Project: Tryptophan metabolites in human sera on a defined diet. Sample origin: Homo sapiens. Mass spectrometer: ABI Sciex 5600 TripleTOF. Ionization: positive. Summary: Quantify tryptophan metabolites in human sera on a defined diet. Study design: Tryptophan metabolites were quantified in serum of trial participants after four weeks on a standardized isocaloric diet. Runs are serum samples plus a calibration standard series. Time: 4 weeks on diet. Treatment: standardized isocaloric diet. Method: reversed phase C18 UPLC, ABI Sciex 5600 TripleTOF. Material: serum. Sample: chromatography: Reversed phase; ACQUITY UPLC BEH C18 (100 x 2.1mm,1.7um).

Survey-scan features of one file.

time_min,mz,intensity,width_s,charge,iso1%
11.73,244.217,4.5e2,14,-,-
11.73,403.278,1.4e2,21,-,-
11.73,147.130,1.1e2,12,-,-
11.73,151.162,9.6e1,11,-,-
11.73,355.115,9.0e1,18,-,-
11.77,369.232,7.0e2,11,-,-
11.77,371.227,5.8e2,9,1,28
11.77,333.264,5.3e2,14,-,-
11.77,270.237,5.0e2,9,-,-
11.77,343.251,4.9e2,23,-,-
11.77,235.195,3.7e2,14,-,-
11.77,335.225,3.2e2,16,-,-
11.77,475.344,3.2e2,11,-,-
11.77,473.332,2.8e2,23,-,-
11.77,354.128,2.2e2,9,-,-
11.81,194.136,7.5e2,9,-,-
11.81,421.355,5.0e2,11,-,-
11.81,381.357,2.8e2,30,1,26
11.81,236.193,2.7e2,21,-,-
11.81,329.233,2.5e2,21,-,-
11.81,295.224,1.3e2,18,-,-
11.81,455.374,1.2e2,25,-,-
11.81,207.158,8.7e1,23,-,-
11.81,111.089,8.4e1,21,-,-
11.85,431.312,3.3e2,25,-,-
11.85,195.089,2.7e2,7,-,-
11.85,465.502,2.2e2,9,-,-
11.85,371.358,2.2e2,11,-,-
11.85,463.367,1.9e2,16,-,-
11.85,361.182,1.5e2,11,-,-
11.85,224.093,1.5e2,21,-,-
11.85,265.209,1.2e2,9,-,-
11.88,185.135,7.6e2,11,-,-
11.88,295.279,3.4e2,16,-,-
11.88,253.207,2.9e2,21,-,-
11.88,205.180,1.1e2,16,-,-
11.88,377.277,1.1e2,18,-,-
11.88,384.347,1.1e2,18,-,-
11.88,219.160,9.9e1,21,-,-
11.88,409.268,9.9e1,37,-,-
11.88,407.340,8.9e1,21,-,-
11.92,330.240,2.4e2,14,-,-
11.92,365.322,2.3e2,14,-,-
11.92,370.237,2.0e2,25,-,-
11.92,265.172,1.1e2,16,-,-
11.96,251.153,7.3e2,14,-,-
11.96,423.249,3.8e2,25,-,-
11.96,341.236,1.5e2,14,-,-
11.96,261.158,1.3e2,25,-,-
11.96,167.123,1.1e2,14,-,-
11.96,321.162,9.8e1,14,-,-
11.96,324.254,8.6e1,18,-,-
12.00,240.223,6.0e2,11,-,-
12.00,409.234,5.7e2,18,1,22
12.00,391.222,3.4e2,30,-,-
12.00,301.180,2.0e2,18,-,-
12.00,373.208,1.8e2,25,-,-
12.00,450.323,1.5e2,14,-,-
12.04,261.251,2.4e2,16,-,-
12.04,341.198,1.4e2,16,-,-
12.04,169.104,1.3e2,18,-,-
12.04,363.220,1.2e2,28,-,-
12.04,384.282,1.1e2,23,-,-
12.08,297.201,6.1e2,23,-,-
12.08,478.353,5.5e2,16,-,-
12.08,358.337,4.5e2,21,-,-
12.08,381.268,2.3e2,21,-,-
12.08,247.159,1.8e2,32,-,-
12.08,237.137,1.5e2,14,-,-
12.08,249.173,1.1e2,25,-,-
12.08,71.934,8.1e1,18,-,-
12.08,61.011,7.4e1,28,-,-
12.11,325.199,7.6e2,14,-,-
12.11,459.315,6.1e2,28,-,-
12.11,124.976,5.6e2,53,-,-
12.11,112.965,4.7e2,28,-,-
12.11,295.186,4.7e2,11,-,-
12.11,313.179,4.3e2,37,-,-
12.11,241.136,4.1e2,18,-,-
12.11,121.112,4.0e2,11,-,-
12.11,118.096,3.7e2,51,-,-
12.11,335.223,3.7e2,39,-,-
12.11,300.179,3.7e2,76,-,-
12.11,113.973,3.7e2,11,-,-
12.11,370.298,3.5e2,14,-,-
12.11,431.219,3.4e2,18,-,-
12.11,139.124,3.3e2,44,-,-
12.11,333.256,2.9e2,23,-,-
12.11,394.343,2.8e2,16,-,-
12.11,149.108,2.7e2,14,-,-
12.11,466.351,2.6e2,16,-,-
12.11,499.360,2.5e2,14,-,-
12.11,183.120,2.3e2,21,-,-
12.11,200.187,2.1e2,25,-,-
12.11,401.299,2.0e2,16,-,-
12.11,355.152,1.9e2,94,-,-
12.11,85.947,1.7e2,14,-,-
12.11,293.205,1.6e2,14,-,-
12.11,339.307,1.5e2,30,-,-
12.11,234.118,1.2e2,46,-,-
12.11,114.982,1.0e2,32,-,-
12.15,323.220,6.8e2,18,-,-
12.15,350.294,6.1e2,34,-,-
12.15,239.190,5.9e2,16,-,-
12.15,276.225,5.1e2,11,-,-
12.15,348.255,4.5e2,28,-,-
12.15,261.174,4.5e2,16,-,-
12.15,275.217,4.2e2,16,-,-
12.15,283.222,3.8e2,21,-,-
12.15,239.115,1.9e2,69,-,-
12.15,278.243,1.2e2,28,-,-
12.15,181.103,1.2e2,18,-,-
12.15,74.065,8.8e1,16,-,-
12.15,190.952,7.5e1,25,-,-
12.23,281.254,7.4e2,14,-,-
12.23,281.204,4.6e2,23,-,-
12.23,359.282,3.9e2,18,-,-
12.23,191.126,3.1e2,16,-,-
12.23,55.012,2.8e2,46,-,-
12.23,223.122,1.9e2,21,-,-
12.23,411.286,1.7e2,18,-,-
12.23,393.343,1.6e2,44,-,-
12.23,323.187,1.5e2,14,-,-
12.23,351.219,1.3e2,18,-,-
12.23,53.847,9.9e1,55,-,-
12.23,256.259,9.7e1,23,-,-
12.27,277.246,5.1e2,28,-,-
12.27,401.324,4.4e2,14,-,-
12.27,313.290,3.7e2,18,-,-
12.27,117.945,2.7e2,48,-,-
12.27,207.123,2.7e2,9,-,-
12.27,467.283,2.7e2,14,-,-
12.27,295.225,2.6e2,21,-,-
12.27,367.218,2.5e2,9,-,-
12.27,199.116,2.0e2,18,-,-
12.27,138.993,1.4e2,30,-,-
12.27,279.282,9.1e1,14,-,-
12.31,292.222,7.4e2,12,-,-
12.31,447.347,6.5e2,11,1,34
12.31,487.351,3.4e2,9,-,-
12.31,440.319,3.1e2,14,-,-
12.31,395.376,2.9e2,18,-,-
12.31,425.363,2.6e2,14,-,-
12.31,309.240,1.9e2,16,-,-
12.31,381.232,1.9e2,37,-,-
12.31,409.269,1.7e2,14,-,-
12.31,275.194,1.3e2,14,-,-
12.34,395.216,5.5e2,11,-,-
12.34,486.426,3.8e2,14,-,-
12.34,195.124,3.6e2,12,-,-
12.34,451.343,2.3e2,12,-,-
12.34,270.307,1.3e2,41,-,-
12.38,357.268,6.1e2,14,1,31
12.38,491.376,4.4e2,23,-,-
12.38,484.352,4.3e2,14,-,-
12.38,330.302,3.3e2,9,-,-
12.38,473.360,2.3e2,18,-,-
12.38,442.389,2.2e2,14,-,-
12.38,215.149,2.0e2,71,-,-
12.38,427.281,1.7e2,25,-,-
12.38,157.099,1.4e2,39,-,-
12.38,290.242,1.2e2,34,-,-
12.38,84.051,1.0e2,48,-,-
12.42,171.119,7.2e2,25,-,-
12.42,253.170,5.3e2,11,-,-
12.42,255.240,3.5e2,25,-,-
12.42,213.171,3.2e2,18,-,-
12.42,90.514,2.2e2,30,-,-
12.42,209.176,2.1e2,37,-,-
12.42,181.142,1.1e2,23,-,-
12.46,237.173,6.9e2,18,-,-
12.46,69.049,2.2e2,48,-,-
12.46,130.061,2.0e2,53,-,-
12.46,239.262,8.4e1,23,-,-
12.54,237.210,3.9e2,18,-,-
12.54,225.209,3.9e2,18,-,-
12.54,207.196,3.9e2,14,-,-
12.54,226.206,3.1e2,16,-,-
12.54,126.973,2.9e2,53,-,-
12.54,173.096,2.8e2,57,-,-
12.54,123.127,2.7e2,11,-,-
12.54,189.182,2.1e2,30,-,-
12.54,395.252,2.1e2,34,-,-
12.54,169.139,1.7e2,48,-,-
12.54,377.785,1.6e2,53,-,-
12.54,251.264,1.5e2,30,-,-
12.54,151.126,1.4e2,21,-,-
12.54,370.803,1.4e2,41,-,-
12.57,279.190,7.6e2,14,-,-
12.57,368.283,7.5e2,14,-,-
12.57,380.322,6.7e2,14,-,-
12.57,371.863,6.7e2,16,-,-
12.57,98.970,5.6e2,39,-,-
12.57,266.240,4.9e2,18,-,-
12.57,219.197,4.8e2,28,-,-
12.57,114.101,4.6e2,16,-,-
12.57,299.174,4.5e2,16,-,-
12.57,309.204,3.8e2,16,-,-
12.57,373.230,3.8e2,21,-,-
12.57,100.964,3.7e2,23,-,-
